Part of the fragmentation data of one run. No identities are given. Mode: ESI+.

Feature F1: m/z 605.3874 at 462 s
idx, m/z, 相対強度
1, 605.3885, 100
2, 311.2938, 16
3, 602.4360, 7
4, 312.3002, 6
5, 603.4096, 5
6, 602.9064, 4
7, 594.3994, 4
8, 601.4410, 2
9, 603.4924, 2
10, 177.1032, 1
11, 188.1025, 1
12, 602.3687, 1
13, 133.0891, 1
14, 276.1523, 1

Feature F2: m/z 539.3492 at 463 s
idx, m/z, 相対強度
1, 539.3481, 100
2, 311.2948, 21
3, 537.3340, 10
4, 312.2979, 6
5, 133.0849, 4
6, 89.0598, 3
7, 537.8317, 3
8, 177.1124, 3
9, 188.1035, 1
10, 528.8626, 1
11, 210.1177, 1
12, 536.8611, 1
13, 81.0704, 1
14, 528.3560, 1

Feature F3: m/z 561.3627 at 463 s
idx, m/z, 相対強度
1, 561.3629, 100
2, 311.2941, 23
3, 312.3004, 6
4, 559.3467, 6
5, 558.4062, 5
6, 177.1102, 3
7, 89.0605, 3
8, 559.4165, 2
9, 133.0857, 2
10, 559.8550, 2
11, 558.8818, 2
12, 188.0999, 2
13, 558.3349, 1
14, 550.3813, 1

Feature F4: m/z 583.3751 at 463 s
idx, m/z, 相対強度
1, 583.3751, 100
2, 311.2942, 17
3, 581.3927, 4
4, 133.0857, 4
5, 312.3008, 4
6, 580.9012, 4
7, 89.0604, 2
8, 177.1135, 2
9, 311.2510, 2
10, 580.3661, 2
11, 95.0863, 1
12, 365.2627, 1
13, 276.1512, 1
14, 99.1197, 1

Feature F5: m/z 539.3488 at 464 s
idx, m/z, 相対強度
1, 539.3484, 100
2, 311.2942, 19
3, 537.3358, 9
4, 133.0868, 5
5, 312.2990, 5
6, 89.0587, 3
7, 177.1065, 2
8, 528.3557, 2
9, 537.8326, 2
10, 97.1008, 1
11, 528.8684, 1
12, 536.8607, 1
13, 525.2765, 1
14, 164.1114, 1

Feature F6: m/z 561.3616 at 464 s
idx, m/z, 相対強度
1, 561.3611, 100
2, 311.2944, 24
3, 312.2995, 5
4, 559.4200, 4
5, 558.4464, 3
6, 558.8821, 3
7, 559.3835, 3
8, 558.3953, 2
9, 166.0918, 2
10, 133.0861, 2
11, 177.1118, 1
12, 313.3014, 1
13, 199.1279, 1
14, 215.1206, 1

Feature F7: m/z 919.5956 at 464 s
idx, m/z, 相対強度
1, 919.5966, 100
2, 311.2935, 5
3, 915.6445, 2
4, 312.2961, 2
5, 917.6048, 2
6, 916.5839, 2
7, 916.6484, 1
8, 635.3290, 1
9, 227.2035, 1
10, 917.1018, 1
11, 309.2784, 1
12, 324.2771, 1
13, 133.0872, 1
14, 215.0839, 1

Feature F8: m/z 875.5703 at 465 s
idx, m/z, 相対強度
1, 875.5715, 100
2, 311.2942, 4
3, 873.5949, 3
4, 872.6210, 2
5, 871.5919, 2
6, 872.5186, 2
7, 312.2994, 1
8, 133.0861, 1
9, 215.1281, 1
10, 874.0641, 1
11, 872.0285, 1
12, 89.0578, 1
13, 874.0220, 1
14, 309.2782, 1

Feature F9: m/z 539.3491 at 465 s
idx, m/z, 相対強度
1, 539.3500, 100
2, 311.2927, 22
3, 537.3361, 8
4, 537.3793, 7
5, 312.2994, 4
6, 133.0880, 4
7, 147.1004, 2
8, 254.1480, 2
9, 177.1141, 2
10, 85.1032, 2
11, 313.2964, 2
12, 89.0596, 2
13, 232.1264, 1
14, 124.0804, 1

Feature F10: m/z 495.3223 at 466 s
idx, m/z, 相対強度
1, 495.3221, 100
2, 311.2932, 21
3, 312.2932, 5
4, 453.3392, 3
5, 493.3579, 3
6, 155.1009, 3
7, 493.3153, 2
8, 133.0861, 2
9, 177.1091, 2
10, 89.0607, 2
11, 493.8131, 1
12, 492.8104, 1
13, 492.7477, 1
14, 267.2771, 1

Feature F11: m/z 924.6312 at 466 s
idx, m/z, 相対強度
1, 924.6309, 100
2, 920.5978, 12
3, 921.6060, 5
4, 922.6106, 2

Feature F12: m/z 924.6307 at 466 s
idx, m/z, 相対強度
1, 924.6317, 100
2, 920.5988, 6
3, 921.6048, 4
4, 920.6801, 2
5, 922.6028, 2
6, 639.3557, 1

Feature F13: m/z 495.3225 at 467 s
idx, m/z, 相対強度
1, 495.3218, 100
2, 311.2939, 20
3, 453.3273, 4
4, 312.2958, 4
5, 177.1167, 3
6, 493.3199, 2
7, 133.0880, 2
8, 227.1232, 2
9, 249.2556, 2
10, 492.8024, 1
11, 452.9570, 1
12, 149.1327, 1
13, 141.0571, 1
14, 284.2687, 1

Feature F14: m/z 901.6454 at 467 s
idx, m/z, 相対強度
1, 311.2952, 100
2, 312.2972, 23
3, 901.6446, 19
4, 133.0883, 7
5, 89.0615, 6
6, 898.5688, 6
7, 177.1110, 4
8, 443.3653, 4
9, 897.6425, 4
10, 897.5533, 4
11, 899.5873, 3
12, 267.1651, 3
13, 309.2812, 2
14, 221.1389, 2

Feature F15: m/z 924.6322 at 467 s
idx, m/z, 相対強度
1, 924.6310, 100
2, 639.3595, 3
3, 920.6090, 3
4, 921.6154, 2
5, 312.2990, 2
6, 922.6093, 2
7, 311.2930, 1

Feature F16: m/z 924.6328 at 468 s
idx, m/z, 相対強度
1, 924.6311, 100
2, 920.5999, 3
3, 639.3565, 2
4, 920.6708, 2
5, 921.6107, 2
6, 311.2942, 2
7, 922.6164, 1

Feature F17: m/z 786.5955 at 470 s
idx, m/z, 相対強度
1, 311.2941, 100
2, 786.5938, 48
3, 312.2985, 20
4, 507.2777, 7
5, 133.0846, 5
6, 769.5659, 5
7, 770.5677, 3
8, 89.0596, 3
9, 177.1128, 3
10, 313.3008, 3
11, 783.5287, 2
12, 783.4745, 2

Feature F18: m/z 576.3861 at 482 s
idx, m/z, 相対強度
1, 576.3845, 100
2, 573.4257, 24
3, 574.4097, 11
4, 89.0607, 6
5, 133.0856, 4
6, 254.1416, 3
7, 199.1243, 3
8, 573.9078, 2
9, 439.2520, 2
10, 243.1563, 2
11, 311.3019, 2
12, 565.8917, 2
13, 166.0893, 2
14, 565.3965, 2

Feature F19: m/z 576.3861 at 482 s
idx, m/z, 相対強度
1, 576.3844, 100
2, 574.4152, 15
3, 573.4277, 10
4, 89.0592, 6
5, 573.9087, 4
6, 565.3907, 3
7, 177.1103, 3
8, 133.0831, 3
9, 565.9042, 3
10, 232.1305, 3
11, 166.0914, 3
12, 543.3781, 2
13, 337.3179, 2
14, 276.1577, 2

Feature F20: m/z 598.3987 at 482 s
idx, m/z, 相対強度
1, 598.3981, 100
2, 595.9244, 6
3, 596.4225, 5
4, 133.0850, 4
5, 587.4112, 3
6, 595.4159, 3
7, 311.2957, 3
8, 595.8839, 2
9, 177.1089, 2
10, 137.1359, 2
11, 145.1002, 2
12, 232.1300, 2
13, 596.7026, 2
14, 596.4962, 2

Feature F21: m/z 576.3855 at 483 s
idx, m/z, 相対強度
1, 576.3851, 100
2, 574.4056, 7
3, 573.4290, 6
4, 573.9116, 5
5, 89.0600, 4
6, 439.2537, 3
7, 574.4536, 2
8, 565.8934, 2
9, 565.4002, 2
10, 210.1169, 2
11, 574.3550, 1
12, 221.1391, 1
13, 232.1316, 1
14, 337.3106, 1

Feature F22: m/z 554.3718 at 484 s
idx, m/z, 相対強度
1, 554.3717, 100
2, 552.3909, 6
3, 133.0859, 5
4, 166.0862, 3
5, 551.3849, 3
6, 551.8912, 3
7, 89.0623, 3
8, 543.3763, 2
9, 210.1169, 2
10, 339.3282, 1
11, 525.3986, 1
12, 552.5621, 1
13, 298.1731, 1
14, 127.1502, 1

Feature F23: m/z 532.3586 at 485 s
idx, m/z, 相対強度
1, 532.3586, 100
2, 133.0875, 7
3, 529.4095, 4
4, 89.0607, 4
5, 232.1321, 3
6, 530.3790, 3
7, 199.1224, 3
8, 521.3782, 2
9, 177.1122, 2
10, 254.1526, 2
11, 337.2993, 2
12, 521.8727, 2
13, 530.4462, 2
14, 311.2912, 2

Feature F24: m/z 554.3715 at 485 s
idx, m/z, 相対強度
1, 554.3696, 100
2, 552.3799, 6
3, 133.0868, 6
4, 89.0590, 3
5, 543.8802, 3
6, 177.1112, 3
7, 543.3875, 2
8, 525.2830, 2
9, 99.1196, 2
10, 210.1175, 2
11, 254.1490, 2
12, 417.2452, 2
13, 121.1001, 2
14, 535.4263, 2

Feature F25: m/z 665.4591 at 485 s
idx, m/z, 相対強度
1, 665.4587, 100
2, 663.4429, 14
3, 311.2986, 12
4, 663.4865, 9
5, 409.2206, 6
6, 662.4415, 5
7, 199.1312, 5
8, 662.9286, 4
9, 227.1254, 3
10, 245.1420, 3
11, 661.8999, 3
12, 283.2595, 3
13, 477.3565, 3
14, 89.0602, 2

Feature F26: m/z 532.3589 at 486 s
idx, m/z, 相対強度
1, 532.3569, 100
2, 529.3920, 4
3, 133.0863, 4
4, 521.3741, 3
5, 530.3661, 3
6, 89.0589, 3
7, 199.1280, 3
8, 529.8803, 3
9, 395.2204, 2
10, 530.4086, 2
11, 528.3994, 2
12, 97.1046, 2
13, 285.2796, 2
14, 83.0863, 2

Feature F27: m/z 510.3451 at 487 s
idx, m/z, 相対強度
1, 510.3462, 100
2, 467.3484, 10
3, 144.0817, 5
4, 468.3604, 3
5, 89.0589, 3
6, 507.3439, 2
7, 508.3546, 2
8, 85.1036, 2
9, 456.8005, 2
10, 210.1181, 2
11, 176.0967, 2
12, 507.3951, 2
13, 397.4347, 2
14, 437.2463, 2

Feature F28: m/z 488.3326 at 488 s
idx, m/z, 相対強度
1, 488.3309, 100
2, 233.1142, 17
3, 485.3706, 5
4, 133.0836, 4
5, 155.0942, 4
6, 221.1379, 3
7, 188.1023, 3
8, 177.1087, 3
9, 477.3238, 3
10, 89.0593, 2
11, 235.1272, 2
12, 485.4195, 2
13, 486.3678, 2
14, 289.1823, 2

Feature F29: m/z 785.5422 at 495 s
idx, m/z, 相対強度
1, 785.5410, 100
2, 783.5360, 9
3, 782.4867, 6
4, 311.2964, 5
5, 782.9921, 5
6, 784.0016, 5
7, 781.5197, 4
8, 782.0063, 4
9, 323.2580, 3
10, 215.1350, 3
11, 283.2630, 3
12, 624.5546, 2
13, 199.1238, 2
14, 663.4542, 2

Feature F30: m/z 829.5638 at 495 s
idx, m/z, 相対強度
1, 829.5640, 100
2, 826.5229, 17
3, 827.5334, 12
4, 828.0278, 9
5, 827.0162, 9
6, 311.2981, 7
7, 215.1290, 6
8, 825.5943, 5
9, 199.1317, 5
10, 825.5608, 5
11, 826.6139, 4
12, 827.6063, 3
13, 310.2893, 3
14, 312.2388, 3

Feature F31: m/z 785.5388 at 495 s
idx, m/z, 相対強度
1, 785.5385, 100
2, 783.5050, 9
3, 783.5443, 7
4, 782.4977, 7
5, 781.5219, 6
6, 782.9871, 6
7, 311.2902, 5
8, 783.8659, 4
9, 309.2752, 4
10, 117.0889, 3
11, 783.9874, 3
12, 133.0864, 3
13, 781.5803, 2
14, 199.1321, 2

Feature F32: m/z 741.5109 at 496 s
idx, m/z, 相対強度
1, 741.5125, 100
2, 739.4720, 10
3, 738.9608, 7
4, 738.4647, 6
5, 311.2955, 4
6, 312.2961, 4
7, 227.1232, 3
8, 199.1345, 2
9, 283.2734, 2
10, 309.2739, 2
11, 738.5662, 2
12, 739.8925, 2
13, 739.6406, 2
14, 175.0986, 2

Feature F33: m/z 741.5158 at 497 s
idx, m/z, 相対強度
1, 741.5126, 100
2, 738.9714, 10
3, 739.5075, 7
4, 739.9748, 5
5, 738.4611, 3
6, 738.5176, 3
7, 215.1337, 3
8, 311.2948, 3
9, 738.5706, 2
10, 737.6042, 2
11, 737.9795, 2
12, 739.3585, 2
13, 283.2993, 2
14, 199.1321, 2

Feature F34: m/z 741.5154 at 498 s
idx, m/z, 相対強度
1, 741.5121, 100
2, 738.4672, 14
3, 739.4840, 9
4, 738.9612, 9
5, 311.2934, 6
6, 739.9669, 4
7, 739.5358, 4
8, 552.4099, 3
9, 171.1421, 3
10, 425.3390, 3
11, 479.2740, 3
12, 545.4525, 3
13, 319.2762, 2
14, 100.1178, 2

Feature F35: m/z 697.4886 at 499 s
idx, m/z, 相対強度
1, 697.4870, 100
2, 695.4738, 10
3, 695.9463, 4
4, 694.4587, 4
5, 199.1354, 4
6, 413.2535, 3
7, 423.3503, 3
8, 497.3762, 3
9, 215.1815, 3
10, 611.4119, 2
11, 619.9095, 2
12, 155.1066, 2
13, 339.3226, 2
14, 215.1284, 2

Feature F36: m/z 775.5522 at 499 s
idx, m/z, 相対強度
1, 773.5314, 100
2, 772.5209, 28
3, 773.9946, 27
4, 771.5535, 24
5, 186.1215, 20
6, 117.0924, 20
7, 772.4817, 17
8, 283.2634, 17
9, 243.1571, 14
10, 771.5023, 13
11, 81.0306, 11
12, 768.1549, 11
13, 772.0295, 11
14, 302.2113, 10

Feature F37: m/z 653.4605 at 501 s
idx, m/z, 相対強度
1, 653.4628, 100
2, 651.4572, 18
3, 399.2378, 14
4, 483.3628, 13
5, 401.2408, 8
6, 227.1285, 8
7, 467.3713, 8
8, 173.0933, 7
9, 650.4517, 7
10, 400.2415, 7
11, 599.4443, 6
12, 141.0935, 5
13, 109.1046, 5
14, 637.4672, 5

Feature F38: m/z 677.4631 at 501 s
idx, m/z, 相対強度
1, 675.4389, 100
2, 675.5031, 51
3, 674.4636, 40
4, 109.1032, 32
5, 311.2962, 26
6, 673.4560, 23
7, 127.0408, 22
8, 227.1285, 22
9, 196.1407, 18
10, 217.1005, 18
11, 339.3289, 18
12, 127.0783, 18
13, 421.2225, 17
14, 505.3503, 17

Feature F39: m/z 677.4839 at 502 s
idx, m/z, 相対強度
1, 677.4926, 100
2, 674.4521, 15
3, 675.4442, 11
4, 674.5083, 6
5, 489.3514, 5
6, 674.9252, 4
7, 419.2700, 4
8, 666.6477, 4
9, 616.5486, 3
10, 675.9427, 3
11, 409.2639, 3
12, 239.1609, 3
13, 673.9710, 3
14, 211.0922, 3

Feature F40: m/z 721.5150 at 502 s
idx, m/z, 相対強度
1, 721.5184, 100
2, 719.4627, 17
3, 719.5040, 10
4, 719.5383, 9
5, 718.4862, 9
6, 718.5314, 8
7, 718.9717, 8
8, 717.5438, 8
9, 125.0985, 7
10, 717.5056, 6
11, 719.9933, 6
12, 199.0949, 5
13, 309.2815, 5
14, 87.0466, 4

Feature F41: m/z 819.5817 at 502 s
idx, m/z, 相対強度
1, 819.5798, 100
2, 817.5488, 24
3, 816.0672, 22
4, 816.5617, 21
5, 815.5488, 13
6, 816.5229, 12
7, 818.0115, 10
8, 817.0189, 7
9, 133.0859, 6
10, 817.0870, 5
11, 283.2720, 4
12, 818.0729, 4
13, 816.6322, 4
14, 816.1345, 3

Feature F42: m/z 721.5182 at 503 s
idx, m/z, 相対強度
1, 721.5193, 100
2, 719.4846, 13
3, 718.4662, 8
4, 309.2761, 6
5, 717.4551, 4
6, 717.9610, 4
7, 717.5522, 3
8, 311.3002, 3
9, 232.0890, 3
10, 429.3788, 2
11, 339.3300, 2
12, 143.1039, 2
13, 704.4874, 2
14, 347.1779, 2

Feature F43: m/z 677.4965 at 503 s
idx, m/z, 相対強度
1, 677.4954, 100
2, 675.4637, 13
3, 674.4738, 8
4, 227.1284, 5
5, 675.9670, 4
6, 323.2661, 4
7, 489.3556, 4
8, 662.5209, 4
9, 147.1193, 3
10, 669.7051, 3
11, 591.3763, 2
12, 675.0832, 2
13, 411.3519, 2
14, 505.3490, 2

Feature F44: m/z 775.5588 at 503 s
idx, m/z, 相対強度
1, 775.5552, 100
2, 773.5567, 16
3, 772.4970, 8
4, 774.0132, 8
5, 771.4886, 7
6, 772.0176, 6
7, 773.0055, 5
8, 214.1368, 4
9, 505.3253, 3
10, 340.3288, 3
11, 694.9236, 3
12, 117.0900, 3
13, 401.2437, 3
14, 463.2512, 3

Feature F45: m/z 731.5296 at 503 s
idx, m/z, 相対強度
1, 731.5297, 100
2, 729.5125, 24
3, 728.5053, 5
4, 283.2628, 4
5, 729.9521, 4
6, 728.9594, 4
7, 101.0613, 3
8, 193.1432, 3
9, 309.2828, 3
10, 568.5012, 3
11, 339.3127, 2
12, 340.2611, 2
13, 689.4407, 2
14, 103.0776, 2

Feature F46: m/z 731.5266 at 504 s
idx, m/z, 相対強度
1, 731.5289, 100
2, 729.5134, 17
3, 729.5842, 4
4, 728.9747, 3
5, 728.5023, 3
6, 309.2814, 2
7, 729.9318, 2
8, 728.7918, 2
9, 311.2988, 2
10, 283.2582, 2
11, 727.9551, 1
12, 729.2385, 1
13, 728.5830, 1
14, 91.0549, 1

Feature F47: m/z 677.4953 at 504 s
idx, m/z, 相対強度
1, 677.4933, 100
2, 675.4559, 7
3, 674.4113, 6
4, 283.2639, 6
5, 674.4609, 5
6, 249.1495, 5
7, 674.5186, 3
8, 135.1288, 3
9, 211.0970, 3
10, 421.2185, 3
11, 177.1104, 3
12, 171.1183, 3
13, 675.9622, 3
14, 449.3331, 3

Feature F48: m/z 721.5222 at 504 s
idx, m/z, 相対強度
1, 721.5206, 100
2, 718.5572, 11
3, 719.5065, 11
4, 718.5163, 8
5, 339.3256, 5
6, 717.9493, 4
7, 717.5398, 4
8, 718.4500, 4
9, 718.9564, 4
10, 719.9501, 4
11, 127.0340, 3
12, 666.4225, 3
13, 155.0644, 2
14, 232.0885, 2

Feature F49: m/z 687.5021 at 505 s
idx, m/z, 相対強度
1, 687.5021, 100
2, 685.4933, 15
3, 684.4698, 3
4, 355.0724, 3
5, 371.0997, 3
6, 685.9505, 2
7, 123.1164, 2
8, 373.1025, 2
9, 671.3618, 2
10, 317.1668, 2
11, 284.9978, 2
12, 519.1188, 2
13, 183.0440, 2
14, 684.9242, 2

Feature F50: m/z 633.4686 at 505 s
idx, m/z, 相対強度
1, 633.4682, 100
2, 631.4111, 7
3, 630.4686, 5
4, 630.4470, 4
5, 311.2992, 3
6, 615.4908, 3
7, 171.0627, 3
8, 204.1113, 3
9, 604.4218, 3
10, 277.1942, 3
11, 618.3756, 3
12, 631.3255, 3
13, 283.2558, 3
14, 491.2563, 3

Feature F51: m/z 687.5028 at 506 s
idx, m/z, 相対強度
1, 687.5005, 100
2, 685.4901, 15
3, 685.9346, 3
4, 684.4218, 3
5, 684.4686, 2
6, 355.0687, 2
7, 225.0382, 2
8, 684.5226, 2
9, 375.1886, 2
10, 371.1016, 2
11, 359.0250, 2
12, 685.4081, 2
13, 407.1863, 1
14, 684.7787, 1

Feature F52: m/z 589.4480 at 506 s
idx, m/z, 相対強度
1, 589.4437, 100
2, 587.4097, 8
3, 311.2936, 5
4, 586.3885, 5
5, 381.3514, 4
6, 586.0457, 3
7, 123.1183, 3
8, 586.4340, 3
9, 253.1050, 3
10, 333.1678, 3
11, 558.0168, 3
12, 191.1101, 3
13, 243.1303, 3
14, 335.2309, 3

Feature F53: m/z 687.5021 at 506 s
idx, m/z, 相対強度
1, 687.5024, 100
2, 685.4911, 12
3, 685.4369, 3
4, 371.2357, 3
5, 684.5056, 3
6, 133.0861, 2
7, 685.7350, 2
8, 684.4327, 2
9, 371.0973, 2
10, 684.5676, 2
11, 225.0464, 2
12, 533.3804, 2
13, 223.0600, 2
14, 357.2218, 2

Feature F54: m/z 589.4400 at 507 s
idx, m/z, 相対強度
1, 589.4417, 100
2, 587.4150, 11
3, 586.0545, 5
4, 411.3700, 4
5, 569.4509, 3
6, 586.9869, 3
7, 211.1057, 2
8, 217.1602, 2
9, 231.1432, 2
10, 377.1971, 2
11, 419.2067, 2
12, 587.2966, 2
13, 107.0303, 2
14, 314.2391, 2

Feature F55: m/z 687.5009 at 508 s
idx, m/z, 相対強度
1, 687.5030, 100
2, 685.4999, 15
3, 684.5500, 3
4, 684.9304, 2
5, 684.5045, 2
6, 684.4160, 2
7, 630.2981, 2
8, 235.0987, 2
9, 417.2301, 2
10, 197.0276, 2
11, 215.1313, 2
12, 596.9062, 2
13, 683.8908, 2
14, 684.4625, 2

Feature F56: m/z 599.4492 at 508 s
idx, m/z, 相対強度
1, 599.4496, 100
2, 597.4381, 3
3, 560.5021, 3
4, 411.3673, 2
5, 596.9023, 2
6, 157.0958, 1
7, 165.1589, 1
8, 561.9170, 1
9, 343.2201, 1
10, 101.0719, 1
11, 214.1492, 1
12, 355.2780, 1
13, 288.2517, 1
14, 101.0518, 1

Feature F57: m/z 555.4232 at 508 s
idx, m/z, 相対強度
1, 555.4225, 100
2, 552.3791, 3
3, 552.0296, 2
4, 552.8738, 2
5, 553.4058, 2
6, 552.0823, 2
7, 216.1260, 2
8, 107.0944, 1
9, 369.3341, 1
10, 219.1378, 1
11, 516.4727, 1
12, 213.1556, 1
13, 525.2930, 1
14, 303.2010, 1

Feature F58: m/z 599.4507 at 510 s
idx, m/z, 相対強度
1, 599.4482, 100
2, 597.4328, 3
3, 597.3374, 2
4, 412.3672, 2
5, 596.4132, 2
6, 365.3437, 2
7, 423.3625, 2
8, 411.3615, 1
9, 283.2687, 1
10, 81.0328, 1
11, 113.0417, 1
12, 115.0759, 1
13, 571.4340, 1
14, 596.4789, 1

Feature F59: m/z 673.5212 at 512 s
idx, m/z, 相対強度
1, 673.5205, 100
2, 671.5099, 29
3, 671.4386, 9
4, 670.4344, 9
5, 425.3721, 6
6, 426.3952, 6
7, 311.2951, 6
8, 205.1995, 5
9, 411.3517, 5
10, 419.2368, 4
11, 134.0993, 4
12, 324.8995, 4
13, 303.2652, 4
14, 402.2479, 4

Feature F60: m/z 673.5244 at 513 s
idx, m/z, 相対強度
1, 673.5211, 100
2, 671.5115, 25
3, 670.4434, 8
4, 670.4957, 7
5, 311.2944, 5
6, 417.2253, 5
7, 189.1138, 4
8, 670.8677, 3
9, 656.0664, 3
10, 671.0816, 3
11, 635.4167, 3
12, 671.9329, 3
13, 201.1297, 3
14, 290.1533, 3

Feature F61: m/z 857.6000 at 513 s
idx, m/z, 相対強度
1, 857.5969, 100
2, 855.5976, 20
3, 854.5762, 13
4, 855.5175, 12
5, 774.9868, 10
6, 854.0398, 8
7, 853.5866, 7
8, 153.1281, 7
9, 287.1454, 6
10, 836.8374, 6
11, 633.4598, 6
12, 420.2873, 5
13, 561.3580, 5
14, 147.1270, 5

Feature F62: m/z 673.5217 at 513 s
idx, m/z, 相対強度
1, 673.5236, 100
2, 671.4984, 25
3, 417.2279, 6
4, 670.4992, 5
5, 670.9394, 5
6, 670.4370, 3
7, 311.2860, 3
8, 413.3766, 2
9, 292.2522, 2
10, 529.7618, 2
11, 89.0607, 2
12, 630.3176, 2
13, 224.1765, 2
14, 387.2537, 2

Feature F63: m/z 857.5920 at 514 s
idx, m/z, 相対強度
1, 857.5964, 100
2, 855.5995, 32
3, 855.0541, 15
4, 853.5317, 14
5, 311.2990, 13
6, 853.6060, 11
7, 854.0465, 11
8, 854.5789, 11
9, 856.0691, 9
10, 775.5142, 8
11, 854.6226, 7
12, 474.3137, 7
13, 335.2192, 7
14, 757.9948, 7

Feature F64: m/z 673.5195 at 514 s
idx, m/z, 相対強度
1, 673.5216, 100
2, 671.5045, 32
3, 671.4466, 12
4, 670.4411, 6
5, 670.4966, 4
6, 671.9491, 4
7, 117.0907, 4
8, 417.2263, 3
9, 671.3069, 3
10, 427.3551, 3
11, 311.2953, 2
12, 669.9468, 2
13, 345.2495, 2
14, 369.3590, 2

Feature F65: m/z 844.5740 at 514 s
idx, m/z, 相対強度
1, 844.5829, 100
2, 842.5975, 31
3, 841.5465, 20
4, 841.6127, 14
5, 840.5981, 11
6, 323.2589, 9
7, 813.5064, 9
8, 764.4927, 9
9, 840.5009, 8
10, 759.4922, 8
11, 801.4944, 8
12, 123.0411, 7
13, 225.1582, 7
14, 689.4657, 7

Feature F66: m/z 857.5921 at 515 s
idx, m/z, 相対強度
1, 857.5923, 100
2, 855.5623, 21
3, 854.5350, 19
4, 856.0461, 18
5, 853.5837, 18
6, 311.2911, 14
7, 853.0810, 11
8, 853.5324, 10
9, 854.6307, 10
10, 854.0709, 10
11, 283.2700, 8
12, 855.0553, 8
13, 585.4044, 8
14, 854.1711, 7

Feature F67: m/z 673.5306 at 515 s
idx, m/z, 相対強度
1, 671.5110, 100
2, 671.4416, 34
3, 670.9388, 17
4, 670.4488, 16
5, 627.4703, 14
6, 425.3744, 13
7, 670.4982, 12
8, 199.1209, 11
9, 119.0793, 11
10, 417.2148, 10
11, 411.3576, 10
12, 671.1373, 10
13, 533.3078, 9
14, 309.2873, 8

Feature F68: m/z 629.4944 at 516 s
idx, m/z, 相対強度
1, 629.4958, 100
2, 627.4758, 18
3, 626.4366, 12
4, 173.1522, 8
5, 626.9006, 6
6, 627.9106, 6
7, 627.7267, 6
8, 626.3716, 6
9, 627.4003, 5
10, 611.4757, 5
11, 625.4467, 5
12, 427.3571, 5
13, 333.3033, 4
14, 157.1075, 4

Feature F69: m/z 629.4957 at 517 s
idx, m/z, 相対強度
1, 629.4974, 100
2, 627.4785, 21
3, 627.4191, 10
4, 411.3596, 8
5, 626.4482, 7
6, 626.9298, 7
7, 626.4160, 5
8, 311.2928, 5
9, 85.0992, 4
10, 443.3805, 4
11, 452.3878, 4
12, 272.7067, 4
13, 596.4814, 4
14, 99.0428, 3

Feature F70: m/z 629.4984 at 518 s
idx, m/z, 相対強度
1, 629.4957, 100
2, 627.4788, 26
3, 626.4280, 6
4, 426.3825, 5
5, 411.3594, 4
6, 626.4730, 4
7, 447.2769, 3
8, 627.9163, 3
9, 149.1341, 3
10, 129.0206, 3
11, 162.9043, 3
12, 309.2805, 3
13, 184.1334, 3
14, 261.2154, 3

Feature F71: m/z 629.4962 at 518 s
idx, m/z, 相対強度
1, 629.4955, 100
2, 627.4761, 21
3, 626.4321, 6
4, 411.3599, 5
5, 625.9254, 4
6, 626.9311, 3
7, 626.4797, 3
8, 627.4102, 2
9, 123.0838, 2
10, 133.0859, 2
11, 627.8934, 2
12, 311.2973, 2
13, 117.0892, 2
14, 97.1037, 2

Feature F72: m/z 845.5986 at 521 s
idx, m/z, 相対強度
1, 845.5899, 100
2, 843.5715, 18
3, 844.0731, 11
4, 841.6016, 5
5, 841.5535, 5
6, 842.5649, 4
7, 842.6413, 4
8, 842.5115, 3
9, 431.2262, 3
10, 843.0382, 3
11, 283.2587, 2
12, 842.0712, 2
13, 309.2791, 2
14, 374.8815, 2

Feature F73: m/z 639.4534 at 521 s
idx, m/z, 相対強度
1, 639.4614, 100
2, 637.4612, 37
3, 636.4704, 31
4, 311.2899, 21
5, 211.0951, 21
6, 263.1790, 13
7, 618.4626, 12
8, 526.3835, 10
9, 81.0754, 10
10, 219.1355, 10
11, 636.9209, 10
12, 311.1817, 9
13, 595.2219, 9
14, 183.0679, 8

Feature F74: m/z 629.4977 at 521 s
idx, m/z, 相対強度
1, 629.4970, 100
2, 627.4792, 53
3, 619.4193, 8
4, 545.3557, 7
5, 279.0624, 6
6, 81.0664, 6
7, 195.1212, 6
8, 312.2833, 6
9, 311.2900, 6
10, 190.8976, 6
11, 217.0973, 6
12, 412.3113, 6
13, 627.3896, 6
14, 211.1236, 5

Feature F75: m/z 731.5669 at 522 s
idx, m/z, 相対強度
1, 731.5660, 100
2, 729.5320, 23
3, 728.4762, 17
4, 728.5455, 15
5, 729.5974, 9
6, 95.0834, 9
7, 232.0266, 5
8, 215.1837, 5
9, 241.2667, 5
10, 533.3804, 5
11, 323.2566, 5
12, 455.3394, 5
13, 165.0900, 5
14, 367.3449, 5

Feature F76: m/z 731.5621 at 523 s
idx, m/z, 相対強度
1, 731.5679, 100
2, 729.5558, 30
3, 728.5338, 18
4, 729.4706, 10
5, 311.2990, 8
6, 119.0891, 6
7, 729.9847, 6
8, 309.2795, 5
9, 87.0442, 5
10, 728.4566, 5
11, 312.3004, 4
12, 728.6046, 4
13, 243.1514, 4
14, 303.1807, 4

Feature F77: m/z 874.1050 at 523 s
idx, m/z, 相対強度
1, 874.1030, 100
2, 871.5835, 29
3, 872.6046, 27
4, 872.5519, 26
5, 870.6513, 26
6, 261.2216, 17
7, 870.5928, 17
8, 872.0450, 15
9, 331.2537, 15
10, 307.2741, 15
11, 869.3987, 14
12, 89.0610, 13
13, 243.2114, 13
14, 871.0936, 13

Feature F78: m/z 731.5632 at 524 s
idx, m/z, 相対強度
1, 731.5634, 100
2, 729.5437, 25
3, 728.5306, 13
4, 729.4648, 7
5, 728.4882, 6
6, 727.5046, 4
7, 611.3723, 4
8, 473.3377, 4
9, 727.9432, 4
10, 307.2556, 4
11, 309.2808, 4
12, 351.2720, 4
13, 673.4236, 4
14, 730.0214, 4

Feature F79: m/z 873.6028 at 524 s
idx, m/z, 相対強度
1, 873.6011, 100
2, 870.0737, 36
3, 871.6365, 22
4, 872.0474, 18
5, 870.5719, 15
6, 870.6304, 13
7, 613.4122, 9
8, 871.5753, 9
9, 869.5646, 9
10, 870.1955, 9
11, 869.6274, 8
12, 539.9612, 7
13, 844.5895, 7
14, 871.0599, 7

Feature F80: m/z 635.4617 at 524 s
idx, m/z, 相対強度
1, 635.4600, 100
2, 211.0965, 57
3, 617.4528, 29
4, 633.4607, 27
5, 618.4573, 26
6, 631.9291, 17
7, 632.4368, 17
8, 311.2904, 14
9, 234.2272, 12
10, 179.1795, 12
11, 187.1489, 11
12, 212.1000, 10
13, 633.5298, 10
14, 270.2260, 9

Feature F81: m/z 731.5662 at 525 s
idx, m/z, 相対強度
1, 731.5616, 100
2, 729.5413, 29
3, 227.2016, 5
4, 727.5287, 4
5, 729.9730, 4
6, 275.1993, 4
7, 309.2802, 4
8, 728.5265, 4
9, 283.2600, 3
10, 729.7730, 3
11, 720.9885, 3
12, 361.2195, 3
13, 197.1548, 3
14, 279.2307, 3

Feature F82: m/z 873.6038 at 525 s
idx, m/z, 相対強度
1, 873.6016, 100
2, 870.5972, 15
3, 871.6141, 13
4, 871.1037, 12
5, 869.5846, 11
6, 309.2812, 10
7, 871.6764, 9
8, 869.6318, 8
9, 870.0972, 8
10, 195.0994, 8
11, 790.5322, 6
12, 870.5030, 6
13, 273.2028, 5
14, 869.6960, 5

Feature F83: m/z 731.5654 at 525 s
idx, m/z, 相対強度
1, 731.5652, 100
2, 729.5543, 42
3, 729.9703, 6
4, 728.5093, 5
5, 411.3622, 3
6, 197.1615, 3
7, 83.0906, 3
8, 728.5733, 3
9, 305.1985, 3
10, 307.2596, 3
11, 726.8875, 3
12, 477.3238, 3
13, 227.2081, 2
14, 295.2005, 2

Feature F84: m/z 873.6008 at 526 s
idx, m/z, 相対強度
1, 873.6018, 100
2, 870.5422, 15
3, 870.5823, 14
4, 871.6046, 14
5, 869.5622, 12
6, 870.6265, 11
7, 870.0815, 8
8, 869.6336, 7
9, 871.5468, 7
10, 871.6519, 5
11, 199.1319, 5
12, 297.2275, 5
13, 787.1207, 5
14, 307.2644, 5

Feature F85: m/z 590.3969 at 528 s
idx, m/z, 相対強度
1, 590.4009, 100
2, 587.5472, 70
3, 588.5510, 27
4, 588.4133, 23
5, 587.3932, 20
6, 588.4763, 15
7, 411.3697, 14
8, 235.1802, 8
9, 205.1674, 8
10, 241.0708, 8
11, 541.3091, 8
12, 130.0889, 7
13, 403.2864, 7
14, 299.1648, 7

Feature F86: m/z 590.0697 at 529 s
idx, m/z, 相対強度
1, 590.0690, 100
2, 587.5430, 55
3, 588.5496, 31
4, 588.4131, 18
5, 587.4003, 13
6, 334.2481, 10
7, 187.2148, 9
8, 575.5257, 8
9, 317.1724, 8
10, 412.3632, 8
11, 81.0720, 7
12, 225.8864, 7
13, 307.1866, 7
14, 574.3963, 7

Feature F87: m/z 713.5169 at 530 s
idx, m/z, 相対強度
1, 713.5121, 100
2, 710.9872, 22
3, 283.2724, 19
4, 711.4898, 17
5, 711.5275, 16
6, 711.7056, 13
7, 710.4990, 12
8, 711.4012, 12
9, 133.0845, 12
10, 461.2995, 11
11, 710.7233, 11
12, 283.1766, 10
13, 459.2839, 10
14, 263.2513, 10

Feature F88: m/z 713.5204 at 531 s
idx, m/z, 相対強度
1, 713.5135, 100
2, 711.4473, 22
3, 711.4897, 22
4, 710.4694, 20
5, 711.9915, 16
6, 711.5361, 13
7, 695.3792, 12
8, 429.2662, 12
9, 263.2344, 11
10, 710.5627, 9
11, 710.9858, 9
12, 709.4661, 8
13, 307.2648, 8
14, 696.4061, 8

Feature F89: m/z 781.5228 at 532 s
idx, m/z, 相対強度
1, 781.5203, 100
2, 779.5741, 28
3, 215.1316, 18
4, 778.0372, 16
5, 779.0297, 15
6, 247.8305, 15
7, 694.4442, 13
8, 779.4944, 13
9, 777.6105, 12
10, 99.0795, 12
11, 309.2814, 12
12, 311.2952, 11
13, 345.1971, 11
14, 554.8706, 11

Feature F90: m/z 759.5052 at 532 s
idx, m/z, 相対強度
1, 759.5092, 100
2, 757.5333, 65
3, 175.1354, 34
4, 307.2632, 26
5, 310.2884, 16
6, 756.5163, 14
7, 757.0110, 13
8, 295.2294, 13
9, 263.2351, 12
10, 755.5063, 12
11, 311.2966, 11
12, 724.4589, 11
13, 283.2576, 10
14, 504.6688, 10

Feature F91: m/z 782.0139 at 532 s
idx, m/z, 相対強度
1, 782.0175, 100
2, 779.5474, 44
3, 309.2736, 36
4, 779.5978, 31
5, 779.4986, 28
6, 307.2570, 20
7, 779.0060, 19
8, 778.5882, 18
9, 369.2272, 16
10, 166.1745, 16
11, 324.2466, 16
12, 778.4864, 16
13, 175.1362, 15
14, 197.1524, 15
